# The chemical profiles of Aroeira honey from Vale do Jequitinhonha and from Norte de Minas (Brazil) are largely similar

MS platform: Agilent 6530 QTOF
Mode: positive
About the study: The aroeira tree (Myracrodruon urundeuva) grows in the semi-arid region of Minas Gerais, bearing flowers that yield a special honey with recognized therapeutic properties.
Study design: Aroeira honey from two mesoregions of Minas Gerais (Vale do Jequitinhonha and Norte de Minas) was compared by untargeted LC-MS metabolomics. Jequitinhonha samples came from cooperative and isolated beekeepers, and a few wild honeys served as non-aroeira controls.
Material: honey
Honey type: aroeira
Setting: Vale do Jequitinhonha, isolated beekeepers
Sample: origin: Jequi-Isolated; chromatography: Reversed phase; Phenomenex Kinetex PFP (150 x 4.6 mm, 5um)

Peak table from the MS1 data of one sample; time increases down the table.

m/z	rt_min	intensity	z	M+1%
250.142	9.89	1.2e3	-	-
349.182	9.89	1.1e3	-	-
119.087	9.89	9.8e2	-	-
223.097	9.89	9.1e2	-	-
513.159	9.90	2.5e3	1	31
135.080	9.90	1.3e3	-	-
124.039	9.90	1.0e3	-	-
122.121	9.90	9.9e2	-	-
204.139	9.91	1.7e3	-	-
308.114	9.91	1.5e3	-	-
355.197	9.91	1.2e3	-	-
251.090	9.91	8.9e2	-	-
131.086	9.92	2.2e3	-	-
329.172	9.92	2.0e3	-	-
172.039	9.92	1.8e3	-	-
121.100	9.92	1.7e3	-	-
125.060	9.92	1.3e3	-	-
261.042	9.92	1.1e3	-	-
375.117	9.92	9.9e2	-	-
116.070	9.92	9.5e2	-	-
307.115	9.93	1.8e3	-	-
372.221	9.93	1.3e3	-	-
167.107	9.93	1.1e3	-	-
188.072	9.93	1.0e3	-	-
167.069	9.93	9.4e2	-	-
149.096	9.94	3.1e3	-	-
131.084	9.94	3.1e3	-	-
191.107	9.94	2.0e3	-	-
297.098	9.94	1.7e3	-	-
153.138	9.94	1.1e3	-	-
304.177	9.94	3.1e3	-	-
142.123	9.94	2.4e3	-	-
163.114	9.94	1.9e3	-	-
315.156	9.94	1.6e3	-	-
145.101	9.94	1.5e3	-	-
170.997	9.94	1.3e3	-	-
125.096	9.94	1.2e3	-	-
272.128	9.94	1.2e3	-	-
518.161	9.94	1.2e3	-	-
111.086	9.94	9.1e2	-	-
337.089	9.95	3.6e3	1	18
149.058	9.95	1.9e3	-	-
212.083	9.95	1.3e3	-	-
273.093	9.95	1.1e3	-	-
153.092	9.95	9.0e2	-	-
352.213	9.96	1.6e3	1	36
116.068	9.96	1.1e3	-	-
360.105	9.97	2.4e3	-	-
391.286	9.97	1.6e3	-	-
279.160	9.97	1.5e3	-	-
363.111	9.97	1.0e3	-	-
360.134	9.97	1.0e3	-	-
313.177	9.97	9.2e2	-	-
170.116	9.97	9.0e2	-	-
335.099	9.98	1.2e3	-	-
234.148	9.98	9.4e2	-	-
943.990	9.98	8.9e2	-	-
207.032	9.99	1.2e3	-	-
325.125	9.99	1.0e3	-	-
391.157	9.99	1.3e3	-	-
308.147	9.99	1.2e3	-	-
262.112	9.99	1.2e3	-	-
216.980	9.99	1.2e3	-	-
382.148	9.99	1.1e3	-	-
324.129	10.00	2.0e3	-	-
133.928	10.00	1.9e3	-	-
155.108	10.00	1.3e3	-	-
158.096	10.00	1.3e3	-	-
160.075	10.00	1.1e3	-	-
290.100	10.00	9.7e2	-	-
384.156	10.01	2.0e3	-	-
399.155	10.01	1.7e3	-	-
194.117	10.02	1.7e3	-	-
226.142	10.02	1.6e3	-	-
116.931	10.02	1.4e3	-	-
137.059	10.02	9.8e2	-	-
217.108	10.02	9.6e2	-	-
186.149	10.03	1.5e3	-	-
127.074	10.03	1.2e3	-	-
289.163	10.03	1.2e3	-	-
350.103	10.03	9.3e2	-	-
273.181	10.04	1.1e3	-	-
393.106	10.04	2.1e3	-	-
373.040	10.04	1.3e3	-	-
111.092	10.04	1.2e3	-	-
371.126	10.04	1.0e3	-	-
308.140	10.05	1.5e3	-	-
499.144	10.06	2.0e3	-	-
161.060	10.06	1.7e3	-	-
255.269	10.06	9.7e2	-	-
383.150	10.06	9.1e2	-	-
217.104	10.07	1.1e3	-	-
305.157	10.07	9.2e2	-	-
149.057	10.08	2.0e3	-	-
259.152	10.08	1.6e3	-	-
100.932	10.08	1.6e3	-	-
245.078	10.08	1.2e3	-	-
121.098	10.08	1.2e3	-	-
112.007	10.08	1.1e3	-	-
261.047	10.08	9.6e2	-	-
155.034	10.08	9.6e2	-	-
126.948	10.08	9.2e2	-	-
179.070	10.09	2.6e3	-	-
209.116	10.09	2.5e3	-	-
363.199	10.09	2.3e3	1	27
151.112	10.09	1.4e3	-	-
398.139	10.09	1.3e3	-	-
323.061	10.09	1.0e3	-	-
365.106	10.09	9.5e2	-	-
133.065	10.10	2.1e3	-	-
367.131	10.10	1.9e3	-	-
255.109	10.10	1.8e3	-	-
341.215	10.10	1.1e3	-	-
123.115	10.10	1.0e3	-	-
132.045	10.10	2.8e3	-	-
162.092	10.10	2.3e3	-	-
231.078	10.10	2.0e3	-	-
311.114	10.10	1.8e3	-	-
343.131	10.10	1.8e3	-	-
136.113	10.10	1.2e3	-	-
289.124	10.10	1.1e3	-	-
150.090	10.11	3.2e3	-	-
423.086	10.11	2.7e3	1	27
158.060	10.11	2.6e3	-	-
356.174	10.11	2.2e3	-	-
333.146	10.11	2.2e3	-	-
136.076	10.11	2.0e3	-	-
413.061	10.11	1.6e3	-	-
176.072	10.11	1.6e3	-	-
152.903	10.11	1.0e3	-	-
377.084	10.12	1.6e3	-	-
367.077	10.12	1.6e3	-	-
216.123	10.12	1.0e3	-	-
184.006	10.12	9.5e2	-	-
148.076	10.13	2.8e3	-	-
300.124	10.13	2.2e3	-	-
189.045	10.13	1.1e3	-	-
147.064	10.13	1.0e3	-	-
314.128	10.14	2.7e3	-	-
333.188	10.14	2.4e3	-	-
232.029	10.14	1.5e3	-	-
388.130	10.14	1.0e3	-	-
107.049	10.14	9.9e2	-	-
303.142	10.15	1.2e3	-	-
238.046	10.15	1.2e3	-	-
188.039	10.15	9.5e2	-	-
309.118	10.15	9.0e2	-	-
127.039	10.15	9.0e2	-	-
160.115	10.15	9.0e2	-	-
103.054	10.15	2.3e3	-	-
476.307	10.15	2.1e3	1	37
459.279	10.15	2.0e3	-	-
425.171	10.15	1.3e3	-	-
171.093	10.16	9.1e2	-	-
150.127	10.17	1.5e3	-	-
197.069	10.17	1.0e3	-	-
227.110	10.18	2.7e3	-	-
215.126	10.18	1.3e3	-	-
167.035	10.18	1.1e3	-	-
159.011	10.18	1.1e3	-	-
211.030	10.18	9.3e2	-	-
455.182	10.19	3.3e3	-	-
200.107	10.19	1.1e3	-	-
353.304	10.19	1.0e3	-	-
213.072	10.20	1.1e3	-	-
134.060	10.21	2.0e3	-	-
109.073	10.21	1.5e3	-	-
209.155	10.21	1.4e3	-	-
262.109	10.21	1.2e3	-	-
350.103	10.21	8.9e2	-	-
353.150	10.21	1.5e3	-	-
249.147	10.21	1.1e3	-	-
273.184	10.21	9.8e2	-	-
125.096	10.22	1.7e3	-	-
495.240	10.22	1.5e3	-	-
127.074	10.22	1.4e3	-	-
110.071	10.22	1.2e3	-	-
348.106	10.23	2.5e3	-	-
179.068	10.23	1.3e3	-	-
372.173	10.23	1.2e3	-	-
181.089	10.24	1.3e3	-	-
388.130	10.24	1.3e3	-	-
234.150	10.24	9.3e2	-	-
211.131	10.25	3.1e3	-	-
241.096	10.25	1.2e3	-	-
109.078	10.25	1.2e3	-	-
234.111	10.25	9.5e2	-	-
420.157	10.26	3.0e3	1	36
114.066	10.26	8.9e2	-	-
445.796	10.26	2.2e3	-	-
308.113	10.26	1.5e3	-	-
363.111	10.26	1.2e3	-	-
259.150	10.26	1.1e3	-	-
124.038	10.26	1.1e3	-	-
324.125	10.27	2.1e3	-	-
297.098	10.27	1.7e3	-	-
165.127	10.28	2.0e3	-	-
161.132	10.28	1.7e3	-	-
158.061	10.28	1.7e3	-	-
170.996	10.28	1.3e3	-	-
